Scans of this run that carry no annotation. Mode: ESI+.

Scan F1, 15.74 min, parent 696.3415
idx,Product m/z,INTENSITY
1,147.1170,72
2,239.0468,39
3,337.0239,217
4,393.0863,315
5,525.1801,215
6,581.2418,426
7,637.3036,999
8,659.2853,247

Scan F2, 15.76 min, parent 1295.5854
idx,Product m/z,INTENSITY
1,637.3055,64
2,659.2862,999
3,660.2900,349
4,977.9361,179
5,1293.6018,52
6,1295.5844,602

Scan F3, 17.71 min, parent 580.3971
idx,Product m/z,INTENSITY
1,111.0446,136
2,227.2009,52
3,507.3458,202
4,580.3967,999

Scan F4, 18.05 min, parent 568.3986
idx,Product m/z,INTENSITY
1,167.0331,54
2,244.2061,121
3,262.2167,999
4,568.4006,260

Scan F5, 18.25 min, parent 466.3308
idx,Product m/z,INTENSITY
1,83.0849,112
2,167.1436,250
3,198.0920,45
4,300.1964,679
5,466.3312,999

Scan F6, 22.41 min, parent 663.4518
idx,Product m/z,INTENSITY
1,115.0863,68
2,327.0777,39
3,383.1410,219
4,439.2035,671
5,495.2664,999
6,551.3278,125
7,607.3900,187
8,663.4517,886

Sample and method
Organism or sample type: Burkholderia thailandensis
MS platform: impact II
Preparation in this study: Extracts of adherent cells and conditioned media analysed by LC-MS/MS on a Bruker impact II qTOF.
Study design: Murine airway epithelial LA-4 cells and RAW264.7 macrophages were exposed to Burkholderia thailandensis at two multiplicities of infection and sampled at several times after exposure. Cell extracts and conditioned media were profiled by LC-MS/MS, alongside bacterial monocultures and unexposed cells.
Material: bacterial culture extract
Strain: E264
Dataset: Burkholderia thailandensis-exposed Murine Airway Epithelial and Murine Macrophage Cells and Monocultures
